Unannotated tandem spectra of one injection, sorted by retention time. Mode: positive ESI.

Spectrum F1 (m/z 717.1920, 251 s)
187.0620;0.22
199.0553;0.24
199.1229;0.23
205.0501;0.24
402.7901;0.36
489.3662;0.17
555.1484;1.00
571.7285;0.29
600.4009;0.19
604.2676;0.21

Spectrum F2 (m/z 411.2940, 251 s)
100.1119;0.75
112.1120;1.00
112.1197;0.24
136.0862;0.20
183.1001;0.50
226.1344;0.19
268.2339;0.39
311.0693;0.18
312.2357;0.15
348.0162;0.15

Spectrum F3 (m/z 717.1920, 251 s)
208.0697;0.03
323.1029;0.04
464.1469;0.07
555.1477;0.17
556.1549;0.04
655.1721;0.04
657.6730;0.04
678.5626;0.03
700.8527;0.03
717.2020;1.00

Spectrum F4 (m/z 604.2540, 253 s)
120.0820;0.15
177.0548;1.00
178.0603;0.39
179.0697;0.42
373.1244;0.13
373.1384;0.15
379.1959;0.15
380.2025;0.14
473.2449;0.11
604.2602;0.24

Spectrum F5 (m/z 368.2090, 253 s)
130.0668;0.43
165.0925;0.45
179.0784;0.45
206.1160;0.41
286.1078;0.73
315.2215;0.43
322.2496;0.62
323.2537;0.47
350.2336;1.00
351.1306;0.42

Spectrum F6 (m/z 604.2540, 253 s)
112.1205;0.08
177.0551;1.00
178.0572;0.13
179.0724;0.15
232.1589;0.16
379.2953;0.09
408.2064;0.14
541.2768;0.10
586.1436;0.10
604.2556;0.43

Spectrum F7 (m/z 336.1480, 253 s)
112.0388;0.17
127.0726;0.29
139.0738;0.35
150.0524;0.06
154.0501;1.00
168.0647;0.09
210.1139;0.09
293.0756;0.10
321.0550;0.06
321.0748;0.06

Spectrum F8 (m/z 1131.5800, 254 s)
101.9753;0.45
535.2502;0.43
684.6742;0.45
811.5743;0.91
939.9100;0.49
1023.9517;0.47
1056.3170;1.00
1093.4862;0.45
1118.1460;0.47
1122.9121;0.49

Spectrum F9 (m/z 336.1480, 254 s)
112.0387;0.09
112.0443;0.12
127.0717;0.21
139.0736;0.28
154.0480;1.00
154.0576;0.47
168.0679;0.19
210.1099;0.13
293.0678;0.10
321.0689;0.16

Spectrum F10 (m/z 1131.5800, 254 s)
339.1348;0.16
615.1890;0.22
762.0074;0.28
1017.2704;0.34
1057.6451;0.15
1092.5973;0.21
1114.3184;0.21
1127.1233;0.15
1129.2827;0.22
1131.5909;1.00

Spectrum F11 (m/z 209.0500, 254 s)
84.9571;0.48
100.0747;0.40
105.0743;0.59
106.0381;0.72
106.0689;0.52
112.0378;0.59
152.0672;0.92
167.0712;1.00
168.0796;0.62
194.0742;0.54

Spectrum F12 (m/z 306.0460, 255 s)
222.0905;0.11
236.0688;0.20
249.0834;0.16
250.0791;0.11
250.0901;0.25
250.1018;0.13
264.0678;1.00
278.0801;0.91
278.0957;0.16
288.0599;0.11

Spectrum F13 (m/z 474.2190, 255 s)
127.0723;0.33
139.0737;0.54
151.0820;0.06
154.0488;0.27
154.0562;0.08
155.0556;0.08
210.1134;1.00
235.1667;0.10
279.1171;0.07
348.1788;0.07

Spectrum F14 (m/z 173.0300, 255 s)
91.0594;0.11
105.0689;0.13
115.0535;0.15
115.0605;0.36
116.0561;0.10
116.0641;0.20
117.0736;0.15
127.0531;1.00
128.0474;0.13
128.0666;0.18

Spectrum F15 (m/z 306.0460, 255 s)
232.0759;0.18
233.0916;0.21
236.0666;0.20
249.0791;0.37
250.0868;0.46
260.0795;0.23
264.0684;1.00
278.0756;0.55
278.0863;0.55
279.0870;0.16

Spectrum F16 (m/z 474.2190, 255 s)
127.0743;0.25
139.0724;0.68
151.0773;0.11
154.0476;0.34
154.0572;0.62
210.1117;1.00
313.0814;0.10
369.1049;0.11
457.2696;0.12
474.2181;0.13

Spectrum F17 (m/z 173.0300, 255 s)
70.0722;0.09
105.0349;0.10
107.0542;0.10
115.0563;0.51
117.0668;0.11
127.0531;1.00
128.0630;0.16
131.0520;0.09
145.0654;0.10
158.1008;0.10

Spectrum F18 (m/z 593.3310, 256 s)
177.0576;0.71
179.0819;1.00
180.0662;0.84
208.1841;0.54
280.1991;0.63
285.2377;0.74
421.1559;0.56
482.7115;0.56
541.1207;0.58
576.2307;0.58

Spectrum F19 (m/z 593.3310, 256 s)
112.1117;0.40
113.1130;0.52
166.0613;0.38
180.0614;0.41
181.1355;0.74
285.0812;0.56
410.1667;0.34
447.1349;1.00
451.7175;0.34
467.1721;0.47

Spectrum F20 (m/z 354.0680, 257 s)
248.0768;0.07
276.0654;0.27
293.0674;0.26
294.0721;0.06
308.0918;0.15
321.0643;0.45
322.0690;0.05
336.0853;1.00
337.0834;0.08
337.0979;0.09

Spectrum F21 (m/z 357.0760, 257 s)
138.1272;0.13
149.0196;0.19
149.0274;0.39
150.0329;0.11
166.1292;0.20
182.1655;0.15
184.1343;1.00
184.1456;0.51
207.0649;0.38
276.1830;0.26

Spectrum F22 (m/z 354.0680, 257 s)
276.0697;0.36
293.0708;0.06
308.0936;0.08
321.0641;0.29
322.0591;0.06
322.0746;0.08
336.0882;1.00
337.0843;0.08
337.1010;0.07
337.1776;0.05

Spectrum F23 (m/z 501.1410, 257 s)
177.0678;0.23
242.0141;0.47
251.9870;0.30
295.9837;0.24
308.1164;0.28
308.1288;0.23
341.9864;0.44
385.9667;1.00
385.9828;0.74
455.2261;0.29

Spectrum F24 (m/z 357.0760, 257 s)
123.0844;0.10
148.0480;0.09
149.0226;0.11
149.0316;0.10
162.0590;0.15
166.1203;0.22
166.1307;0.16
174.1225;0.08
184.1332;1.00
209.0882;0.11

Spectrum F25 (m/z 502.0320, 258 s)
89.0656;0.21
104.0310;0.12
149.0246;0.33
261.1135;0.17
295.9912;0.24
313.9855;0.19
341.9805;0.20
366.0434;0.14
385.9709;1.00
401.1807;0.12

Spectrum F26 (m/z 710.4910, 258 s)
227.1854;0.14
250.0727;0.11
429.0499;1.00
430.0598;0.17
487.0927;0.30
488.0865;0.11
576.1479;0.16
613.1569;0.13
668.3909;0.12
693.4987;0.41

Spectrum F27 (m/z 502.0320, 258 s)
149.0192;0.17
149.0263;0.17
242.0036;0.14
251.9971;0.12
261.1259;0.10
295.9758;0.10
323.9726;0.12
341.9809;0.16
385.9772;1.00
482.2202;0.16

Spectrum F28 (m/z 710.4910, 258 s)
429.0486;1.00
430.0549;0.42
487.0731;0.24
555.7307;0.25
662.2994;0.36
666.2287;0.29
692.4995;0.31
692.5262;0.59
693.4903;0.49
710.4896;0.56

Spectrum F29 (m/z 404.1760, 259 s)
206.0834;1.00
224.0900;0.48
224.1001;0.30
272.1245;0.31
278.9817;0.27
278.9971;0.36
279.0913;0.27
360.2199;0.41
367.1845;0.35
388.2201;0.28

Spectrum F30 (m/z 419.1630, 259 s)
109.0376;0.62
135.0934;0.63
145.0270;0.53
201.0654;1.00
274.1397;0.54
285.1021;0.70
329.1587;0.75
384.2932;0.46
401.1740;0.51
402.1881;0.80

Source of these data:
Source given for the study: cover crops
Preparation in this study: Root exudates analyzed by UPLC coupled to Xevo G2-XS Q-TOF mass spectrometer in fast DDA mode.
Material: root exudate
Data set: CoverCrop RootExudates LCMS/MS DDA
Repository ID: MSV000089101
